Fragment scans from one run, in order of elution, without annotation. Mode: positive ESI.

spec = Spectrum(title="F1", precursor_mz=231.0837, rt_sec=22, ions={84.081: 6.2, 98.060: 9.4, 132.105: 8.7, 135.067: 7.3, 137.060: 7.7, 160.974: 6.7, 170.083: 7.3, 180.038: 7.5, 189.122: 6.9, 231.086: 100.0})

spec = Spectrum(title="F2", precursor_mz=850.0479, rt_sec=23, ions={245.937: 6.5, 411.945: 3.7, 543.958: 4.7, 563.961: 5.2, 675.985: 9.8, 807.888: 4.1, 808.001: 100.0, 809.004: 13.3, 809.992: 3.8, 850.044: 21.6})

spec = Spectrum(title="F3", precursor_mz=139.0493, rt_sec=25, ions={111.965: 16.4, 119.033: 34.3, 121.037: 100.0, 122.943: 19.2})

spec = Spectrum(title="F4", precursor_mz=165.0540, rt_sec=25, ions={84.960: 13.6, 120.079: 100.0, 123.042: 30.3, 142.037: 18.9, 147.044: 28.6, 149.062: 17.1, 150.034: 15.7, 151.050: 15.7, 162.009: 28.2, 165.058: 58.2})

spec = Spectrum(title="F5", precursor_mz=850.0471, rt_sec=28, ions={175.985: 4.1, 245.936: 4.5, 409.951: 5.1, 543.962: 4.6, 563.961: 9.4, 635.969: 4.7, 675.979: 15.4, 808.000: 100.0, 809.000: 19.2, 850.041: 38.1})

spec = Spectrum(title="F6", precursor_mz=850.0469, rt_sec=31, ions={359.339: 3.5, 523.934: 4.4, 543.954: 7.5, 563.971: 3.0, 675.966: 5.4, 676.985: 4.6, 680.763: 3.4, 808.000: 100.0, 809.013: 17.2, 850.045: 72.1})

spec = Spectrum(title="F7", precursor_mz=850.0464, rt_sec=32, ions={234.964: 4.2, 246.919: 3.7, 317.931: 3.5, 543.951: 5.2, 563.963: 9.8, 656.975: 3.4, 675.984: 16.8, 808.002: 100.0, 809.005: 15.6, 850.058: 19.3})

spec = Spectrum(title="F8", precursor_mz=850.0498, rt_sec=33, ions={299.926: 4.0, 449.943: 4.1, 451.950: 3.9, 563.968: 6.5, 675.978: 15.9, 807.878: 5.0, 808.002: 100.0, 808.999: 19.3, 810.012: 6.6, 850.047: 43.8})

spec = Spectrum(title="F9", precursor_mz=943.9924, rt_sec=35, ions={198.081: 5.1, 308.116: 5.1, 533.367: 5.1, 571.084: 6.3, 579.013: 5.5, 624.493: 6.9, 731.498: 5.9, 755.485: 5.5, 762.006: 5.0, 943.992: 100.0})

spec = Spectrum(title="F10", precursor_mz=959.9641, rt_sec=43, ions={231.009: 12.4, 407.028: 12.8, 477.004: 18.8, 554.053: 14.2, 700.992: 20.2, 706.876: 13.8, 779.881: 18.3, 922.008: 19.7, 957.997: 100.0, 959.965: 61.5})

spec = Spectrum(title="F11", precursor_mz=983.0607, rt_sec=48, ions={433.950: 12.9, 493.949: 9.7, 566.979: 10.9, 677.971: 11.2, 741.000: 10.9, 759.151: 8.8, 922.007: 100.0, 922.997: 15.3, 923.040: 24.7, 923.993: 10.6})

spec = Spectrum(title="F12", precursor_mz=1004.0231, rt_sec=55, ions={385.124: 10.4, 446.861: 8.6, 449.487: 8.1, 474.928: 15.6, 735.001: 7.8, 824.517: 8.4, 943.989: 100.0, 944.990: 20.8, 945.953: 9.2, 964.335: 8.6})

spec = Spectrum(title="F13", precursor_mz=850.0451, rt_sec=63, ions={212.913: 3.0, 245.940: 5.5, 254.964: 3.7, 471.972: 3.4, 561.977: 3.2, 563.974: 10.1, 675.977: 7.5, 807.999: 100.0, 809.008: 19.6, 850.052: 24.1})

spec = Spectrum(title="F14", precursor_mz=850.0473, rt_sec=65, ions={173.992: 4.2, 431.937: 4.0, 523.951: 4.2, 543.954: 4.7, 563.960: 4.6, 675.975: 12.5, 693.991: 4.2, 808.000: 100.0, 809.001: 16.4, 850.048: 27.2})

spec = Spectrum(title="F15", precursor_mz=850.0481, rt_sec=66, ions={319.937: 4.8, 543.966: 6.2, 563.957: 5.0, 675.982: 4.6, 693.975: 4.6, 807.885: 3.6, 807.997: 100.0, 808.998: 15.1, 810.008: 3.5, 850.047: 22.2})

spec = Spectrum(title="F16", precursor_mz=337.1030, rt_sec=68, ions={119.003: 16.2, 120.083: 16.7, 189.044: 13.6, 210.083: 13.6, 239.026: 13.1, 273.108: 16.2, 300.160: 14.6, 334.035: 13.6, 335.129: 20.2, 337.105: 100.0})

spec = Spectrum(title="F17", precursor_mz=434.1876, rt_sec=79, ions={127.086: 3.9, 155.120: 3.9, 169.095: 9.3, 229.129: 4.7, 317.113: 4.1, 392.179: 4.3, 414.149: 3.9, 414.716: 3.9, 416.190: 5.2, 434.190: 100.0})

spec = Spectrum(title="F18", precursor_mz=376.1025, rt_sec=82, ions={86.095: 26.9, 136.061: 100.0, 143.116: 29.7, 187.071: 29.7, 189.122: 61.8, 355.193: 30.7, 359.160: 27.4, 365.176: 24.5, 374.131: 29.2, 374.216: 41.5})

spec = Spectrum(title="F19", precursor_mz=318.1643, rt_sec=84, ions={86.095: 100.0, 116.071: 29.3, 187.069: 32.1, 203.091: 37.7, 213.162: 42.6, 215.141: 42.2, 300.154: 29.3, 316.122: 39.4, 316.187: 85.9, 318.167: 58.3})

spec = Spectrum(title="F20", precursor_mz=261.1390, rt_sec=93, ions={84.045: 43.4, 86.098: 100.0, 132.079: 46.3, 132.100: 70.0, 159.090: 29.1, 170.121: 22.7, 198.109: 32.0, 242.097: 24.1, 243.132: 25.6, 245.089: 34.0})

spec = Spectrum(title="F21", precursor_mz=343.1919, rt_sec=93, ions={86.097: 35.4, 130.064: 13.9, 132.042: 15.4, 155.081: 16.6, 162.054: 20.8, 229.156: 37.1, 284.143: 32.4, 309.144: 19.4, 326.171: 13.9, 343.189: 100.0})

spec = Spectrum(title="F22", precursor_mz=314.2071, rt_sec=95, ions={86.094: 14.9, 116.059: 10.2, 149.060: 22.4, 166.060: 11.6, 169.133: 16.9, 197.126: 8.7, 215.137: 59.1, 229.153: 7.9, 305.135: 12.9, 314.203: 100.0})

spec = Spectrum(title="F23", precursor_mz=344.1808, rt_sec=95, ions={185.089: 27.5, 201.121: 26.8, 213.087: 19.5, 228.133: 17.1, 229.117: 55.4, 229.152: 31.6, 326.178: 16.4, 342.111: 13.0, 342.178: 18.6, 344.183: 100.0})

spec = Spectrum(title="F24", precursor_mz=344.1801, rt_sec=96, ions={84.081: 55.0, 110.067: 30.2, 156.087: 39.2, 185.092: 41.2, 201.122: 45.5, 229.118: 85.2, 229.156: 58.4, 247.116: 34.9, 309.142: 38.3, 344.181: 100.0})

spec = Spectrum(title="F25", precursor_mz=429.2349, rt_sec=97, ions={167.078: 5.9, 185.098: 5.7, 201.085: 5.5, 203.101: 6.2, 215.101: 7.2, 215.138: 100.0, 216.142: 13.7, 245.113: 6.2, 330.163: 7.9, 429.232: 27.2})

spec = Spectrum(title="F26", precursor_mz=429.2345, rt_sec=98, ions={127.045: 18.3, 173.113: 16.7, 183.111: 20.8, 211.138: 12.8, 215.137: 100.0, 217.111: 19.1, 229.160: 22.1, 330.168: 13.4, 427.179: 21.0, 429.235: 47.0})

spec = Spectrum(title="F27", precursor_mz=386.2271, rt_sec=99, ions={84.042: 15.0, 86.099: 22.8, 110.070: 41.0, 128.076: 16.2, 156.077: 23.1, 217.116: 17.9, 340.219: 50.9, 341.176: 13.9, 384.211: 19.1, 386.226: 100.0})

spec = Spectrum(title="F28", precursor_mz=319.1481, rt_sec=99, ions={86.095: 17.6, 120.079: 20.5, 130.087: 18.1, 173.092: 18.6, 188.075: 16.1, 231.078: 13.5, 275.170: 13.7, 277.125: 29.4, 302.121: 25.0, 319.147: 100.0})

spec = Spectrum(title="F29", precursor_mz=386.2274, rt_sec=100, ions={116.073: 36.5, 173.129: 42.6, 214.090: 54.7, 229.156: 37.4, 243.135: 53.9, 365.042: 36.5, 367.085: 36.5, 384.169: 58.2, 384.215: 100.0, 384.696: 49.5})

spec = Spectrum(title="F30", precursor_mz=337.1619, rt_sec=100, ions={86.097: 19.8, 107.050: 15.3, 146.058: 14.7, 219.148: 15.9, 234.121: 100.0, 235.128: 19.0, 252.136: 29.7, 264.014: 15.3, 335.176: 30.9, 337.157: 23.5})

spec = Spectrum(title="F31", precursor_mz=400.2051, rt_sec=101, ions={86.097: 28.0, 165.057: 16.3, 166.093: 23.9, 187.105: 42.6, 208.061: 20.8, 224.140: 17.0, 354.202: 40.5, 398.132: 17.0, 398.205: 18.7, 400.201: 100.0})

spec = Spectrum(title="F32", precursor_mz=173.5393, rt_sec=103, ions={84.084: 11.7, 109.967: 17.2, 113.969: 21.9, 148.041: 24.1, 150.012: 55.5, 150.036: 11.7, 153.030: 22.6, 161.012: 100.0, 162.031: 26.3, 170.017: 85.1})

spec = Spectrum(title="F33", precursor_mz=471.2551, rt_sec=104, ions={156.076: 12.7, 195.078: 15.1, 208.058: 18.9, 229.158: 22.7, 230.046: 12.9, 244.134: 14.9, 260.156: 14.0, 333.181: 13.3, 357.211: 16.9, 471.254: 100.0})

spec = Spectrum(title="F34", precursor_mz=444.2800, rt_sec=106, ions={171.152: 25.1, 175.108: 12.7, 199.145: 34.2, 200.138: 11.7, 215.136: 30.9, 216.140: 11.4, 246.146: 30.5, 270.173: 12.7, 442.213: 12.5, 444.279: 100.0})

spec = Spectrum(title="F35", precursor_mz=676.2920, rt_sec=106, ions={133.070: 10.6, 185.092: 30.7, 216.098: 12.3, 288.132: 12.3, 361.170: 79.7, 410.252: 10.6, 597.953: 10.4, 673.334: 22.7, 674.215: 15.0, 676.292: 100.0})

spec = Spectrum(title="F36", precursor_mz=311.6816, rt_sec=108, ions={86.097: 18.8, 120.082: 100.0, 130.085: 18.5, 131.079: 39.3, 147.108: 22.3, 159.074: 41.5, 260.195: 16.5, 309.675: 29.2, 310.161: 18.0, 311.679: 70.8})

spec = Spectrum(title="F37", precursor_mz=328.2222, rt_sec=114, ions={85.029: 21.0, 156.077: 20.0, 197.128: 21.0, 212.096: 26.8, 215.140: 50.7, 229.153: 100.0, 247.068: 23.4, 326.131: 27.3, 326.176: 31.2, 328.220: 81.9})

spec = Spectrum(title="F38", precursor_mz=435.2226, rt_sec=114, ions={86.096: 13.3, 120.084: 9.8, 160.094: 11.9, 193.090: 10.1, 215.139: 100.0, 216.136: 8.4, 315.158: 12.6, 316.158: 9.6, 433.166: 10.4, 435.227: 12.5})

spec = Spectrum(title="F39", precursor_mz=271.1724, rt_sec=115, ions={107.050: 19.5, 112.113: 16.1, 150.069: 13.8, 155.120: 9.5, 165.090: 28.8, 189.137: 21.2, 191.069: 100.0, 192.074: 9.9, 229.197: 13.4, 271.173: 26.2})

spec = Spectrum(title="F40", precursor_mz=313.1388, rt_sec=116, ions={164.101: 19.9, 180.101: 19.2, 208.096: 31.3, 236.092: 70.4, 253.114: 100.0, 260.098: 35.5, 278.101: 85.4, 279.101: 20.2, 295.119: 19.9, 313.135: 51.6})

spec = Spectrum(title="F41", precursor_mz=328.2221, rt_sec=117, ions={86.095: 10.9, 119.048: 9.1, 136.075: 62.8, 183.150: 16.2, 203.069: 8.9, 211.143: 16.2, 213.159: 10.6, 215.139: 100.0, 229.154: 25.5, 328.219: 69.8})

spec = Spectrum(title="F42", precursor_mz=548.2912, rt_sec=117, ions={185.093: 16.9, 201.122: 60.8, 203.101: 21.1, 219.134: 32.3, 229.119: 13.8, 301.105: 16.1, 320.177: 38.5, 526.990: 19.0, 545.743: 14.5, 548.291: 100.0})

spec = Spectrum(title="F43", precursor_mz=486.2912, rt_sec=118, ions={86.093: 22.5, 189.106: 17.3, 192.067: 20.8, 215.138: 100.0, 216.144: 17.7, 228.127: 19.9, 400.140: 18.6, 467.717: 17.7, 484.239: 36.4, 486.285: 86.1})

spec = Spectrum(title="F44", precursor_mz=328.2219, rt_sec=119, ions={120.078: 17.4, 134.061: 19.5, 146.057: 20.3, 208.032: 42.4, 215.139: 69.9, 216.138: 24.6, 261.115: 19.9, 269.184: 24.6, 325.134: 25.0, 328.225: 100.0})

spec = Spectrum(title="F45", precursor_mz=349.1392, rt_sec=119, ions={180.078: 23.4, 217.099: 24.8, 254.082: 35.1, 269.171: 100.0, 271.110: 40.1, 309.162: 36.9, 330.106: 23.0, 331.131: 87.4, 347.117: 31.5, 347.165: 23.9})

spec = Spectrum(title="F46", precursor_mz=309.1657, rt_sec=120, ions={86.098: 17.9, 218.088: 10.5, 223.006: 11.8, 240.101: 11.5, 251.089: 12.8, 266.042: 14.4, 292.227: 11.8, 303.189: 14.7, 307.133: 24.0, 309.163: 100.0})

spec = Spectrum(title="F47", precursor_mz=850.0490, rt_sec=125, ions={245.934: 3.1, 287.989: 3.6, 359.953: 3.5, 655.966: 3.9, 675.978: 9.6, 705.160: 3.8, 808.000: 100.0, 809.011: 13.8, 847.341: 3.7, 850.057: 28.4})

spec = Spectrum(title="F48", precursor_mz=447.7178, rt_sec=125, ions={86.095: 12.9, 120.077: 12.5, 167.090: 26.4, 178.061: 23.7, 195.087: 25.8, 244.129: 100.0, 245.129: 15.2, 261.146: 12.6, 445.244: 12.5, 447.722: 14.0})

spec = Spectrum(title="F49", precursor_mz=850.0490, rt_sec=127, ions={236.958: 4.6, 333.166: 5.4, 410.087: 5.6, 431.942: 6.0, 675.977: 7.1, 694.009: 3.9, 808.000: 100.0, 809.008: 15.3, 810.002: 6.2, 850.046: 30.2})

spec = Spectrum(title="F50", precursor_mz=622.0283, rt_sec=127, ions={178.101: 5.9, 185.080: 7.2, 187.081: 6.3, 247.931: 9.1, 390.165: 6.1, 540.001: 8.3, 617.201: 6.5, 619.318: 8.1, 620.337: 9.9, 622.031: 100.0})

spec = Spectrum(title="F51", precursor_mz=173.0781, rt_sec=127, ions={86.096: 6.9, 119.037: 6.9, 128.111: 8.6, 132.003: 6.4, 132.101: 20.1, 148.016: 8.6, 149.940: 10.9, 150.016: 27.0, 167.947: 8.6, 173.077: 100.0})

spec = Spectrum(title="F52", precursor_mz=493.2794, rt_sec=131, ions={120.078: 6.3, 130.051: 5.3, 229.200: 11.7, 243.087: 5.1, 265.082: 21.5, 269.083: 5.1, 376.213: 5.3, 450.243: 5.2, 464.253: 7.8, 493.279: 100.0})

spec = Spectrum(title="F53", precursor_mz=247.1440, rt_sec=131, ions={84.081: 24.3, 118.086: 35.7, 129.139: 21.3, 146.034: 18.2, 181.090: 19.0, 210.099: 17.9, 223.073: 16.3, 229.200: 15.6, 230.068: 17.9, 247.147: 100.0})

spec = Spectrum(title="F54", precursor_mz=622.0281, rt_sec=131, ions={120.080: 6.5, 206.967: 5.5, 288.933: 5.4, 289.942: 5.1, 393.975: 8.3, 540.019: 5.2, 558.021: 7.7, 619.249: 5.4, 620.302: 11.5, 622.029: 100.0})

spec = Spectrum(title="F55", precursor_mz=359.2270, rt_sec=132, ions={86.095: 100.0, 88.040: 24.1, 120.015: 24.4, 120.082: 24.9, 200.140: 56.6, 201.122: 57.5, 228.134: 56.1, 229.116: 29.8, 233.127: 29.8, 359.230: 51.2})

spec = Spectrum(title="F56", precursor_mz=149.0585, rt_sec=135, ions={93.073: 7.4, 99.001: 13.0, 107.049: 15.6, 121.023: 9.3, 121.066: 44.8, 130.085: 14.1, 131.999: 11.1, 133.061: 7.4, 137.177: 5.9, 149.061: 100.0})

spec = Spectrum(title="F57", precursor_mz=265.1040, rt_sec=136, ions={97.062: 3.8, 120.079: 11.0, 137.094: 3.1, 157.090: 4.1, 178.141: 5.0, 191.049: 3.3, 221.038: 3.9, 223.012: 3.3, 227.996: 4.0, 265.104: 100.0})

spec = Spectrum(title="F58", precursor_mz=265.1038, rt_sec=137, ions={120.079: 16.5, 130.090: 6.1, 189.098: 5.9, 201.073: 6.9, 225.022: 6.9, 237.028: 6.3, 238.994: 6.9, 239.064: 5.9, 241.141: 6.1, 265.104: 100.0})

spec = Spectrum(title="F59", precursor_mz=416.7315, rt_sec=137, ions={86.098: 20.9, 141.109: 8.3, 159.089: 25.4, 159.111: 13.6, 187.107: 26.2, 188.111: 12.5, 203.137: 16.6, 221.126: 7.9, 288.120: 16.6, 416.732: 100.0})

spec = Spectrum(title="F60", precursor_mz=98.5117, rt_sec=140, ions={87.004: 100.0, 96.007: 56.3, 96.063: 15.1})

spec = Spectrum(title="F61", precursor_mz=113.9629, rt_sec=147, ions={90.941: 15.0, 113.962: 100.0})

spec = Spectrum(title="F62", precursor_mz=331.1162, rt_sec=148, ions={86.097: 11.7, 123.046: 9.8, 147.041: 8.5, 149.059: 100.0, 157.068: 8.9, 161.056: 11.7, 165.053: 7.7, 295.094: 11.3, 313.102: 26.9, 331.116: 40.2})

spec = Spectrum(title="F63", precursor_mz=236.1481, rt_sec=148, ions={79.025: 8.2, 113.058: 100.0, 120.080: 8.9, 144.046: 7.7, 149.058: 6.9, 156.083: 10.2, 214.048: 10.2, 219.070: 7.4, 219.117: 38.4, 230.922: 7.2})

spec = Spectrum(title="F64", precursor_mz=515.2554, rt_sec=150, ions={86.099: 43.6, 102.055: 34.4, 120.074: 52.7, 159.087: 31.6, 187.107: 36.7, 256.098: 31.6, 279.113: 33.9, 512.250: 69.7, 513.217: 33.0, 515.258: 100.0})

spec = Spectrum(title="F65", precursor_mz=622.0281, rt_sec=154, ions={130.066: 5.7, 136.078: 5.1, 250.103: 4.9, 318.106: 4.7, 331.953: 6.4, 393.962: 6.0, 540.000: 5.7, 619.287: 6.4, 619.824: 4.6, 622.030: 100.0})

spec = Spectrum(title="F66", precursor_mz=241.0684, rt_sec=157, ions={86.097: 12.2, 126.052: 10.8, 132.972: 12.7, 169.006: 12.7, 171.037: 11.7, 197.082: 14.1, 200.070: 14.1, 214.017: 13.1, 226.096: 12.7, 241.066: 100.0})

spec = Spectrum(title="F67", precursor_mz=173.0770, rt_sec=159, ions={84.957: 6.1, 122.005: 9.6, 132.004: 10.1, 143.995: 5.7, 149.941: 7.2, 150.012: 22.6, 150.047: 5.5, 151.015: 5.5, 162.002: 6.6, 173.078: 100.0})

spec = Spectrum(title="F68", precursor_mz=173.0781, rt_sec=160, ions={84.959: 16.4, 132.002: 11.2, 149.937: 16.0, 150.012: 100.0, 151.935: 8.2, 153.068: 10.1, 155.050: 14.2, 160.989: 7.8, 162.050: 13.1, 173.076: 78.0})

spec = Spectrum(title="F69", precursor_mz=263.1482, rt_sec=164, ions={86.097: 11.0, 113.059: 100.0, 145.009: 10.6, 153.067: 12.2, 171.068: 12.6, 172.074: 13.8, 202.963: 10.6, 216.014: 13.0, 222.061: 11.4, 240.022: 9.4})

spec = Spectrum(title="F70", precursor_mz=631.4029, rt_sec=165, ions={159.112: 10.1, 185.163: 30.5, 213.160: 21.5, 270.143: 9.6, 419.244: 14.4, 482.291: 9.4, 500.307: 29.9, 501.312: 9.5, 629.257: 10.2, 631.401: 100.0})

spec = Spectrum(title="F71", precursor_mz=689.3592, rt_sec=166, ions={164.071: 18.7, 201.122: 17.7, 203.084: 22.3, 213.122: 56.4, 245.092: 16.7, 257.150: 16.4, 329.185: 17.1, 400.254: 21.3, 410.239: 19.3, 689.363: 100.0})

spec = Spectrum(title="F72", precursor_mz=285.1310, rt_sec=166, ions={109.110: 20.3, 137.077: 20.3, 138.064: 14.5, 158.972: 18.8, 172.065: 17.9, 173.096: 23.7, 201.057: 14.5, 209.080: 20.3, 266.020: 15.0, 285.134: 100.0})

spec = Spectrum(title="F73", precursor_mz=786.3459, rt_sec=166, ions={136.076: 16.8, 188.071: 28.7, 205.096: 10.5, 273.121: 15.4, 306.147: 10.8, 453.226: 10.2, 582.256: 23.1, 582.279: 22.9, 768.313: 8.8, 786.346: 100.0})

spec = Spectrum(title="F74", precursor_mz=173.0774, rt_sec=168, ions={84.961: 10.9, 131.927: 10.5, 131.979: 14.1, 132.004: 17.6, 143.971: 10.5, 149.912: 9.8, 149.986: 10.2, 150.013: 77.7, 169.056: 10.9, 173.079: 100.0})

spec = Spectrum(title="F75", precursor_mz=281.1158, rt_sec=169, ions={107.050: 100.0, 113.055: 90.5, 124.957: 55.5, 133.061: 54.0, 149.020: 63.5, 170.033: 66.7, 215.140: 63.5, 245.081: 60.3, 263.103: 80.9, 279.100: 66.7})

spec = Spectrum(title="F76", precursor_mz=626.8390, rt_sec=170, ions={120.079: 10.4, 156.074: 16.7, 187.142: 10.7, 295.185: 10.7, 323.176: 22.5, 369.146: 12.1, 577.303: 28.8, 618.346: 10.7, 623.298: 10.7, 626.839: 100.0})

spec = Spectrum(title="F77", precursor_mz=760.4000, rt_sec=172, ions={159.092: 20.5, 187.107: 21.8, 238.073: 14.8, 242.145: 14.3, 244.123: 23.9, 262.116: 19.5, 400.220: 21.0, 499.285: 18.7, 757.418: 19.5, 760.403: 100.0})

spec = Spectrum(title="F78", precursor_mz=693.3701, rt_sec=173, ions={183.158: 6.6, 277.113: 5.5, 441.244: 5.1, 449.739: 8.0, 480.511: 5.7, 489.259: 4.8, 528.789: 4.8, 587.240: 5.1, 690.341: 10.6, 693.373: 100.0})

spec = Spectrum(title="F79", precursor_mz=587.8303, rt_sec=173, ions={86.094: 19.2, 187.144: 30.2, 197.164: 18.8, 215.139: 32.6, 217.135: 20.2, 344.120: 21.3, 472.251: 19.2, 571.192: 19.5, 586.264: 24.8, 587.826: 100.0})

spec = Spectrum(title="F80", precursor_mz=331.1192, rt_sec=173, ions={123.042: 100.0, 127.856: 15.5, 145.092: 11.5, 149.057: 22.0, 160.136: 11.5, 161.060: 22.4, 162.121: 11.5, 293.183: 10.5, 313.101: 19.7, 315.199: 11.5})

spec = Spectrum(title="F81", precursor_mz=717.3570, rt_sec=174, ions={158.085: 10.0, 159.091: 14.4, 186.087: 39.5, 274.118: 11.3, 299.172: 11.7, 414.197: 12.4, 557.241: 11.3, 600.275: 17.7, 715.409: 15.6, 717.354: 100.0})

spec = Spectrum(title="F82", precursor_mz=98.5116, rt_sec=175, ions={87.004: 100.0, 87.086: 38.3, 95.986: 66.0, 96.011: 57.5, 96.038: 36.2})

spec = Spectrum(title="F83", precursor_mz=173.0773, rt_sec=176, ions={104.007: 12.5, 113.025: 13.0, 120.025: 15.9, 132.006: 21.3, 149.938: 8.4, 150.018: 11.7, 161.061: 15.5, 167.939: 13.0, 173.077: 100.0})

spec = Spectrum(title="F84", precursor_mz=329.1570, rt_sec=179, ions={86.099: 12.7, 149.062: 10.7, 207.083: 13.2, 212.106: 9.2, 215.106: 10.4, 267.105: 10.7, 268.176: 12.0, 295.097: 24.2, 313.110: 11.7, 329.158: 100.0})

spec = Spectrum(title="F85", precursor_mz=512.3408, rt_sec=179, ions={86.097: 18.1, 120.079: 18.4, 185.126: 12.0, 197.059: 10.3, 215.137: 100.0, 216.145: 11.4, 231.108: 10.1, 293.096: 14.8, 328.211: 9.7, 512.348: 21.5})

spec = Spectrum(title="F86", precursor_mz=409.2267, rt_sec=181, ions={136.077: 48.2, 212.101: 26.5, 229.154: 100.0, 260.105: 22.9, 295.143: 20.2, 343.087: 20.2, 391.199: 25.6, 407.156: 28.0, 407.194: 36.1, 409.225: 22.0})

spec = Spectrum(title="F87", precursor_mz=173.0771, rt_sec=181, ions={84.960: 6.8, 126.000: 8.1, 130.007: 6.8, 132.001: 21.0, 146.966: 11.2, 150.014: 59.7, 155.108: 7.1, 168.026: 10.2, 170.039: 11.9, 173.080: 100.0})

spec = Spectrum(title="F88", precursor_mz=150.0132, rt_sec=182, ions={128.021: 24.5, 131.011: 9.0, 131.073: 13.1, 132.006: 32.3, 150.015: 100.0})

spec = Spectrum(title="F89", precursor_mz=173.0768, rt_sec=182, ions={122.017: 23.4, 123.861: 8.2, 126.974: 10.1, 132.006: 16.0, 149.942: 15.6, 150.016: 100.0, 151.966: 9.7, 162.008: 8.2, 164.977: 9.7, 173.078: 75.5})

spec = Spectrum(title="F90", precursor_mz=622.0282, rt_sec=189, ions={159.080: 5.0, 245.932: 6.6, 290.920: 6.6, 318.129: 4.6, 362.152: 5.9, 375.162: 9.2, 455.985: 5.3, 540.003: 4.9, 585.201: 4.8, 622.028: 100.0})

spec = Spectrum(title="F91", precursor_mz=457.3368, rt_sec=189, ions={86.094: 25.5, 185.162: 62.5, 213.159: 79.8, 218.092: 21.0, 245.185: 80.7, 257.186: 28.0, 326.243: 18.1, 339.144: 18.1, 391.135: 16.9, 457.341: 100.0})

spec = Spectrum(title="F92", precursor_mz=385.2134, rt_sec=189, ions={120.079: 12.1, 121.064: 16.5, 149.060: 14.0, 220.133: 34.5, 237.099: 11.7, 237.158: 38.7, 367.226: 10.1, 383.209: 27.7, 383.684: 12.1, 385.214: 100.0})

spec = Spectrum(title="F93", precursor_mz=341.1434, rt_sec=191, ions={110.070: 7.7, 172.128: 9.6, 194.064: 8.2, 217.072: 15.1, 238.087: 9.3, 280.062: 9.6, 329.994: 9.1, 339.028: 11.0, 339.259: 8.2, 341.147: 100.0})

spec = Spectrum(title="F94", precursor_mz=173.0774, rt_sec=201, ions={83.974: 8.4, 115.073: 9.6, 131.923: 3.3, 132.004: 25.8, 143.005: 6.0, 145.087: 7.2, 150.013: 44.1, 151.937: 5.7, 155.068: 4.8, 173.076: 100.0})

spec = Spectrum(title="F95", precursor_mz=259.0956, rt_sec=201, ions={83.978: 11.0, 122.999: 11.0, 123.044: 100.0, 131.054: 12.2, 149.063: 24.1, 185.066: 10.6, 212.153: 14.3, 227.106: 17.1, 238.076: 16.7, 259.092: 66.9})

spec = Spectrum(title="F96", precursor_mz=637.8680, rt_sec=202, ions={199.179: 17.7, 227.175: 21.2, 228.178: 29.3, 326.246: 17.2, 437.119: 17.5, 525.289: 25.8, 634.795: 19.1, 635.833: 21.2, 636.352: 19.6, 637.866: 100.0})

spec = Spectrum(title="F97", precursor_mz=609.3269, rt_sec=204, ions={344.171: 29.3, 359.158: 70.3, 466.238: 62.8, 467.237: 37.2, 468.250: 25.2, 484.239: 27.0, 591.312: 38.9, 606.316: 26.6, 607.320: 24.9, 609.331: 100.0})

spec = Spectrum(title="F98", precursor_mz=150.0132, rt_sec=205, ions={89.060: 8.2, 105.035: 9.8, 117.025: 10.9, 122.017: 10.9, 124.989: 10.5, 132.000: 19.1, 132.102: 7.4, 136.048: 6.2, 146.991: 5.9, 150.013: 100.0})

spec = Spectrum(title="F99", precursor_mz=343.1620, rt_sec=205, ions={86.096: 30.1, 160.139: 26.4, 217.117: 16.3, 260.132: 13.0, 281.075: 17.5, 293.083: 13.8, 331.132: 13.4, 341.210: 13.0, 341.263: 26.4, 343.164: 100.0})

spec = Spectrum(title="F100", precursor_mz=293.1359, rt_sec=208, ions={110.104: 12.6, 152.106: 13.4, 155.017: 14.9, 163.150: 13.4, 239.883: 13.0, 240.120: 13.4, 258.031: 15.6, 273.134: 13.4, 291.202: 14.9, 293.133: 100.0})

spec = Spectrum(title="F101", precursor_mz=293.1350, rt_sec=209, ions={80.061: 16.0, 120.079: 13.5, 150.070: 13.1, 154.083: 11.8, 198.011: 11.8, 205.060: 13.5, 264.153: 14.3, 275.210: 14.3, 275.264: 14.8, 293.136: 100.0})

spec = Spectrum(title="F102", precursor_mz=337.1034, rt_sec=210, ions={185.088: 11.7, 251.095: 11.7, 255.212: 13.4, 263.158: 13.4, 271.211: 19.0, 289.213: 13.0, 295.229: 14.2, 317.213: 18.6, 331.182: 15.4, 337.105: 100.0})

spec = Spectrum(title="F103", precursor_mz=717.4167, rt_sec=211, ions={181.097: 22.4, 185.164: 32.7, 213.157: 36.9, 229.152: 58.4, 292.073: 21.5, 421.099: 20.1, 489.259: 29.0, 537.521: 21.0, 715.813: 22.9, 717.422: 100.0})

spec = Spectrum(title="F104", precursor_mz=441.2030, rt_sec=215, ions={145.028: 18.3, 177.055: 100.0, 178.056: 11.4, 265.153: 20.8, 291.120: 10.8, 389.294: 9.7, 427.701: 10.3, 438.286: 13.9, 439.174: 16.4, 441.207: 87.0})

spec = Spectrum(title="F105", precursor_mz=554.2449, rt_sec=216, ions={86.096: 13.0, 121.070: 8.6, 233.104: 8.4, 275.134: 14.3, 285.077: 9.1, 395.213: 8.6, 416.150: 8.9, 536.224: 21.6, 551.297: 13.2, 554.243: 100.0})

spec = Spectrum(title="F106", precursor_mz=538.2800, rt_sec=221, ions={110.073: 6.6, 148.003: 53.3, 498.511: 6.5, 502.266: 16.7, 507.489: 13.3, 520.267: 26.6, 521.268: 7.4, 535.969: 5.9, 536.224: 7.6, 538.282: 100.0})

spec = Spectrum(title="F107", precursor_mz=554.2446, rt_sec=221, ions={421.300: 6.8, 480.279: 11.5, 486.224: 9.0, 507.091: 7.3, 520.257: 6.9, 536.241: 58.0, 538.241: 8.6, 551.299: 8.4, 552.307: 8.8, 554.245: 100.0})

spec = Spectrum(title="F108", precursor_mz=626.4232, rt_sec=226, ions={185.129: 7.4, 199.178: 5.6, 215.140: 10.7, 216.133: 10.1, 286.171: 5.8, 329.212: 5.6, 382.250: 5.7, 609.413: 5.4, 623.032: 7.0, 626.424: 100.0})

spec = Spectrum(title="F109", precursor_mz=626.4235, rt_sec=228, ions={86.098: 15.3, 199.181: 11.9, 216.136: 14.7, 398.286: 10.6, 467.312: 9.6, 513.332: 10.0, 568.617: 9.4, 596.703: 10.0, 623.032: 37.0, 626.428: 100.0})

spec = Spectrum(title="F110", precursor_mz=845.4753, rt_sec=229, ions={212.101: 39.4, 257.187: 18.1, 278.111: 16.3, 295.138: 24.7, 313.152: 25.9, 409.207: 13.9, 426.232: 28.3, 475.261: 14.9, 808.001: 100.0, 845.486: 87.7})

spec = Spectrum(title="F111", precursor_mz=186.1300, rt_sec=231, ions={75.025: 14.6, 143.957: 11.1, 145.108: 13.3, 155.038: 11.7, 161.933: 12.4, 163.114: 100.0, 181.122: 37.1, 181.939: 10.2, 182.029: 10.8, 186.134: 19.0})

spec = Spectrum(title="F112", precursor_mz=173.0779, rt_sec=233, ions={118.983: 7.0, 119.007: 9.6, 122.023: 6.4, 126.089: 6.4, 130.967: 15.0, 146.061: 7.5, 148.979: 8.3, 150.015: 76.8, 161.975: 7.5, 173.078: 100.0})

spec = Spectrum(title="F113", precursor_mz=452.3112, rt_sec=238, ions={121.103: 9.4, 184.074: 5.5, 203.110: 6.7, 308.220: 6.6, 334.159: 5.5, 406.307: 13.6, 408.130: 8.9, 435.686: 6.7, 450.304: 7.9, 452.310: 100.0})

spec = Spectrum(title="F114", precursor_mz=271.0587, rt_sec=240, ions={153.016: 7.0, 197.060: 2.5, 200.048: 2.4, 215.070: 3.8, 221.043: 2.7, 230.061: 2.6, 243.065: 6.9, 255.209: 10.3, 266.107: 2.6, 271.058: 100.0})

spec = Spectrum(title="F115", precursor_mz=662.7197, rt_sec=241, ions={86.096: 39.6, 159.090: 28.6, 188.935: 16.1, 390.186: 15.0, 433.051: 15.4, 636.288: 19.4, 653.723: 22.0, 654.214: 21.6, 655.246: 15.7, 662.719: 100.0})

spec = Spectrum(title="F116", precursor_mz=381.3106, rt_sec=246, ions={91.047: 15.9, 108.078: 14.6, 253.118: 16.4, 328.267: 32.3, 347.264: 18.2, 355.071: 15.9, 363.298: 31.4, 364.310: 15.9, 379.172: 18.2, 381.307: 100.0})

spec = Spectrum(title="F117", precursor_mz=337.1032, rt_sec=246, ions={153.052: 10.2, 221.051: 9.2, 257.068: 16.1, 266.080: 9.2, 266.124: 12.1, 291.211: 12.8, 296.165: 11.8, 302.146: 10.2, 314.210: 11.5, 337.103: 100.0})

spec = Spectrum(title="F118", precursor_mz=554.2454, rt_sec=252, ions={473.323: 3.7, 500.210: 8.1, 501.220: 3.0, 518.227: 12.7, 519.236: 3.0, 523.294: 4.1, 536.234: 9.3, 537.238: 3.3, 538.289: 4.1, 554.245: 100.0})

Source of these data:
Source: Mus musculus
MS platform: maXis
Sample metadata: material: feces; treatment: saline control
Dataset: CalTech murine model autism study
